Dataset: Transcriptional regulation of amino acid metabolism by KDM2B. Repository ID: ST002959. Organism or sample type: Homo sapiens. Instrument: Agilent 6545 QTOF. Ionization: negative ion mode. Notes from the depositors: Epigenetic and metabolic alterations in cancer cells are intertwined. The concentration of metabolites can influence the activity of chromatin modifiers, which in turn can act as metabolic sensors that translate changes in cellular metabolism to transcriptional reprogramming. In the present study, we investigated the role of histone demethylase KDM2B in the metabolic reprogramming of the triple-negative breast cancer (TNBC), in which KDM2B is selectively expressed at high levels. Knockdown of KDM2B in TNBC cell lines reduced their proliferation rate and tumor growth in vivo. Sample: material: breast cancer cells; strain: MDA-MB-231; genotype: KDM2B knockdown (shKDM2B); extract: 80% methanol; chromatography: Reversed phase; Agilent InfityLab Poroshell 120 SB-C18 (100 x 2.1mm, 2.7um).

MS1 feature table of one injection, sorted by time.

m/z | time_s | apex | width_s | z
261.128 | 336 | 3.2e5 | 3 | -
265.133 | 336 | 9.8e4 | 5 | 1
99.007 | 336 | 6.3e4 | 287 | -
267.081 | 337 | 1.9e5 | 4 | 1
102.955 | 337 | 8.4e4 | 44 | -
296.082 | 337 | 7.0e4 | 4 | -
235.022 | 337 | 5.7e4 | 31 | -
190.018 | 337 | 5.2e4 | 19 | -
158.977 | 338 | 8.0e4 | 11 | -
259.130 | 338 | 3.5e5 | 4 | -
203.034 | 338 | 7.0e4 | 46 | -
290.115 | 340 | 4.1e4 | 4 | -
279.099 | 341 | 4.0e4 | 4 | -
293.151 | 341 | 6.7e4 | 4 | 1
215.056 | 341 | 3.9e4 | 17 | -
427.125 | 342 | 5.1e4 | 5 | 2
125.060 | 342 | 3.8e4 | 20 | -
144.065 | 342 | 1.4e5 | 5 | -
176.024 | 343 | 9.1e4 | 30 | -
198.936 | 344 | 2.0e5 | 325 | -
500.206 | 344 | 5.7e4 | 4 | 2
516.177 | 346 | 1.5e5 | 3 | 1
525.166 | 346 | 5.4e4 | 3 | 1
419.242 | 347 | 4.5e4 | 4 | 1
331.142 | 347 | 4.4e4 | 5 | -
170.832 | 348 | 5.1e4 | 55 | -
197.043 | 348 | 2.2e5 | 5 | 1
235.080 | 348 | 1.1e5 | 5 | -
274.986 | 349 | 1.5e5 | 6 | -
187.013 | 349 | 7.4e4 | 5 | -
319.984 | 349 | 4.5e4 | 6 | -
85.064 | 349 | 3.7e4 | 3 | -
274.120 | 349 | 3.7e4 | 4 | -
289.898 | 349 | 3.5e4 | 5 | -
154.086 | 351 | 4.1e4 | 5 | -
426.135 | 352 | 6.5e4 | 4 | 1
144.034 | 352 | 5.5e4 | 42 | -
369.069 | 352 | 3.9e4 | 4 | 1
215.082 | 353 | 8.6e4 | 3 | -
235.022 | 353 | 5.3e4 | 19 | -
328.151 | 354 | 7.6e4 | 4 | 1
102.955 | 356 | 7.2e4 | 6 | -
127.075 | 356 | 4.6e4 | 25 | -
263.141 | 356 | 3.7e4 | 4 | 1
352.855 | 356 | 3.5e4 | 40 | -
178.977 | 357 | 3.8e4 | 22 | -
255.088 | 357 | 4.5e4 | 6 | -
220.065 | 358 | 1.2e5 | 2 | -
332.126 | 359 | 4.1e4 | 4 | -
231.931 | 360 | 2.0e5 | 227 | -
382.551 | 360 | 8.7e4 | 76 | 1
525.166 | 360 | 5.6e4 | 4 | 1
452.168 | 361 | 5.0e4 | 4 | 1
338.892 | 361 | 4.2e4 | 4 | -
340.889 | 361 | 3.7e4 | 4 | -
642.322 | 362 | 1.1e5 | 3 | 1
243.088 | 363 | 4.9e4 | 51 | -
192.928 | 364 | 1.5e5 | 100 | -
422.158 | 365 | 2.2e5 | 5 | 1
336.157 | 365 | 2.1e5 | 4 | 1
245.103 | 365 | 1.4e5 | 65 | -
318.109 | 365 | 6.8e4 | 4 | -
191.932 | 365 | 4.8e4 | 52 | -
126.880 | 365 | 4.4e4 | 42 | -
180.899 | 366 | 3.1e5 | 55 | -
229.882 | 366 | 1.2e5 | 96 | -
102.947 | 366 | 1.1e5 | 34 | -
307.857 | 366 | 3.6e4 | 37 | -
169.991 | 367 | 1.1e5 | 4 | -
230.883 | 367 | 4.5e4 | 99 | -
126.001 | 367 | 6.3e4 | 4 | -
320.129 | 368 | 5.2e4 | 3 | -
185.874 | 368 | 4.1e4 | 91 | -
211.873 | 368 | 1.3e5 | 63 | -
352.162 | 368 | 7.4e4 | 4 | 1
182.896 | 369 | 9.8e4 | 52 | -
189.931 | 369 | 6.8e4 | 48 | -
293.151 | 370 | 2.9e5 | 5 | 1
136.909 | 370 | 1.2e5 | 51 | -
213.871 | 370 | 8.4e4 | 69 | -
172.867 | 370 | 4.1e4 | 48 | -
138.906 | 370 | 4.0e4 | 51 | -
130.991 | 371 | 6.6e4 | 6 | -
327.135 | 371 | 6.5e4 | 4 | 1
252.088 | 371 | 1.9e5 | 4 | 1
145.050 | 372 | 1.9e5 | 4 | -
178.977 | 372 | 4.4e4 | 97 | -
356.183 | 373 | 1.2e5 | 5 | 1
235.080 | 373 | 1.3e5 | 5 | -
264.957 | 373 | 7.5e4 | 5 | -
98.023 | 373 | 6.2e4 | 391 | -
187.014 | 373 | 5.9e4 | 5 | -
274.986 | 374 | 3.2e5 | 6 | -
197.043 | 374 | 2.3e5 | 6 | 1
319.984 | 374 | 4.8e4 | 6 | -
167.883 | 374 | 4.2e4 | 64 | -
132.867 | 374 | 3.8e4 | 92 | -
359.044 | 374 | 3.4e4 | 3 | -
411.127 | 374 | 1.2e5 | 4 | 1
293.115 | 375 | 1.6e5 | 4 | 1
